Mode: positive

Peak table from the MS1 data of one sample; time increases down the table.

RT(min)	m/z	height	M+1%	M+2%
17.44	112.111	1.0e1	-	-
17.45	621.608	3.8e1	-	-
17.45	522.517	2.3e1	-	-
17.45	711.690	2.3e1	-	-
17.45	689.685	1.9e1	-	-
17.45	740.670	1.2e1	-	-
17.45	483.453	1.1e1	-	-
17.45	103.959	2.1e1	-	-
17.45	535.488	1.6e1	-	-
17.46	595.596	3.7e1	-	-
17.46	669.613	1.9e1	-	-
17.47	602.563	3.8e1	-	-
17.47	563.528	3.6e1	-	-
17.47	589.544	2.9e1	-	-
17.47	547.492	2.0e1	-	-
17.47	761.761	7.8e0	-	-
17.48	536.515	3.2e1	-	-
17.48	508.489	2.4e1	-	-
17.48	586.543	2.1e1	-	-
17.48	136.026	9.1e0	-	-
17.48	362.931	7.1e0	-	-
17.49	649.647	3.5e1	-	-
17.49	704.700	2.7e1	-	-
17.49	551.517	2.6e1	-	-
17.49	629.573	2.5e1	-	-
17.49	627.573	2.4e1	-	-
17.49	573.521	2.1e1	-	-
17.49	170.095	1.5e1	-	-
17.50	600.538	2.7e1	-	-
17.50	673.653	1.9e1	-	-
17.50	597.627	1.7e1	-	-
17.50	124.089	1.5e1	-	-
17.50	171.151	7.1e0	-	-
17.50	616.587	3.6e1	-	-
17.50	630.606	3.5e1	-	-
17.50	686.645	3.0e1	-	-
17.50	588.559	2.7e1	-	-
17.50	661.658	2.4e1	-	-
17.50	537.532	2.3e1	-	-
17.50	525.522	1.3e1	-	-
17.51	533.496	2.0e1	-	-
17.51	544.502	1.7e1	-	-
17.51	493.455	1.4e1	-	-
17.52	217.110	3.0e1	-	-
17.52	629.585	2.4e1	-	-
17.52	758.733	1.3e1	-	-
17.53	653.596	2.2e1	-	-
17.54	644.613	3.6e1	-	-
17.54	615.557	3.2e1	-	-
17.54	331.213	9.1e0	-	-
17.55	674.654	3.5e1	-	-
17.55	609.604	3.3e1	-	-
17.55	508.496	2.1e1	-	-
17.55	339.347	1.9e1	-	-
17.55	626.652	1.9e1	-	-
17.55	649.643	3.1e1	-	-
17.55	548.521	3.0e1	-	-
17.55	691.662	2.3e1	-	-
17.55	675.671	1.9e1	-	-
17.56	540.555	3.7e1	-	-
17.56	554.568	3.5e1	-	-
17.56	619.606	3.1e1	-	-
17.56	526.537	3.0e1	-	-
17.56	563.546	2.6e1	-	-
17.56	520.488	2.0e1	-	-
17.56	553.555	1.9e1	-	-
17.56	535.504	1.8e1	-	-
17.56	769.707	1.2e1	-	-
17.56	516.467	8.1e0	-	-
17.57	603.558	2.6e1	-	-
17.58	524.517	3.0e1	-	-
17.58	587.528	2.5e1	-	-
17.58	584.619	2.1e1	-	-
17.58	569.587	1.3e1	-	-
17.58	170.098	1.3e1	-	-
17.59	538.537	3.0e1	-	-
17.59	130.158	8.4e0	-	-
17.60	799.707	3.1e1	-	-
17.61	536.516	3.1e1	-	-
17.61	576.558	3.0e1	-	-
17.61	129.992	2.9e1	-	-
17.61	661.635	2.8e1	-	-
17.61	672.632	2.5e1	-	-
17.61	815.671	9.1e0	-	-
17.62	800.695	2.7e1	-	-
17.62	508.479	2.2e1	-	-
17.63	550.537	3.5e1	-	-
17.63	705.693	2.6e1	-	-
17.63	671.618	2.6e1	-	-
17.63	613.549	2.4e1	-	-
17.63	599.527	2.3e1	-	-
17.63	770.850	2.1e1	-	-
17.63	687.650	1.7e1	-	-
17.64	624.643	3.8e1	-	-
17.64	498.909	3.6e1	-	-
17.64	574.532	3.2e1	-	-
17.64	588.547	2.9e1	-	-
17.64	641.585	2.3e1	-	-
17.65	701.657	2.8e1	-	-
17.65	710.686	2.6e1	-	-
17.65	642.600	2.5e1	-	-
17.65	534.507	2.0e1	-	-
17.66	645.604	3.5e1	-	-
17.66	634.887	3.1e1	-	-
17.66	522.509	2.6e1	-	-
17.66	102.089	1.8e1	-	-
17.66	518.477	1.5e1	-	-
17.66	796.768	1.2e1	-	-
17.66	663.649	3.0e1	-	-
17.66	629.573	2.7e1	-	-
17.66	673.660	2.4e1	-	-
17.66	545.477	1.9e1	-	-
17.67	565.546	3.4e1	-	-
17.67	615.560	3.2e1	-	-
17.67	617.588	3.0e1	-	-
17.67	651.650	2.9e1	-	-
17.67	510.499	2.4e1	-	-
17.67	561.522	2.4e1	-	-
17.67	520.495	2.3e1	-	-
17.67	553.544	2.2e1	-	-
17.68	596.622	3.5e1	-	-
17.68	602.571	3.3e1	-	-
17.68	562.545	3.2e1	-	-
17.68	600.561	2.4e1	-	-
17.68	802.805	2.3e1	-	-
17.69	541.552	1.4e1	-	-
17.69	504.455	1.2e1	-	-
17.70	605.592	3.3e1	-	-
17.70	758.686	1.2e1	-	-
17.70	765.752	9.1e0	-	-
17.71	595.597	3.6e1	-	-
17.71	540.560	3.4e1	-	-
17.71	627.583	2.9e1	-	-
17.71	684.632	2.7e1	-	-
17.71	609.464	2.7e1	-	-
17.71	507.466	1.5e1	-	-
17.71	537.915	1.4e1	-	-
17.71	406.342	1.1e1	-	-
17.72	588.537	3.6e1	-	-
17.72	631.605	3.4e1	-	-
17.72	642.591	3.0e1	-	-
17.72	601.552	3.0e1	-	-
17.72	625.607	2.3e1	-	-
17.72	657.610	3.5e1	-	-
17.72	683.617	1.7e1	-	-
17.72	530.863	1.2e1	-	-
17.73	526.528	3.3e1	-	-
17.73	549.512	2.8e1	-	-
17.73	645.617	2.7e1	-	-
17.73	669.628	2.6e1	-	-
17.73	655.592	2.3e1	-	-
17.73	742.711	1.9e1	-	-
17.74	539.516	1.7e1	-	-
17.75	540.552	3.5e1	-	-
17.75	623.639	3.4e1	-	-
17.75	643.593	2.9e1	-	-
17.75	533.483	2.3e1	-	-
17.75	508.479	2.2e1	-	-
17.75	585.506	1.9e1	-	-
17.75	339.347	1.4e1	-	-
17.76	550.539	3.7e1	-	-
17.76	273.179	3.3e1	-	-
17.76	629.576	2.9e1	-	-
17.76	521.492	1.7e1	-	-
17.76	569.467	1.4e1	-	-
17.76	173.082	1.2e1	-	-
17.77	554.568	3.3e1	-	-
17.77	581.587	3.5e1	-	-
17.77	536.521	3.3e1	-	-
17.77	671.630	3.1e1	-	-
17.77	545.486	1.7e1	-	-
17.77	406.346	1.5e1	-	-
17.78	672.639	2.9e1	-	-
17.78	667.589	1.7e1	-	-
17.79	257.141	9.1e0	-	-
17.82	109.965	3.6e1	-	-
17.82	178.995	3.1e1	-	-
17.82	261.886	2.7e1	-	-
17.83	180.958	2.2e1	-	-
17.83	283.918	3.0e1	-	-
17.83	429.759	2.7e1	-	-
17.83	508.717	1.9e1	-	-
17.83	356.823	1.8e1	-	-
17.84	140.959	3.4e1	-	-
17.84	649.586	1.0e1	-	-
17.85	137.967	3.2e1	-	-
17.86	342.816	2.4e1	-	-
17.86	179.993	9.7e0	-	-
17.87	124.962	1.7e1	-	-
17.87	325.831	1.6e1	-	-
17.88	353.842	3.6e1	-	-
17.88	370.836	3.5e1	-	-
17.88	126.971	3.3e1	-	-
17.88	124.956	2.3e1	-	-
17.88	339.815	1.3e1	-	-
17.88	129.956	2.1e1	-	-
17.88	413.745	1.8e1	-	-
17.88	176.975	1.6e1	-	-
17.89	412.779	1.9e1	-	-
17.90	201.010	1.8e1	-	-
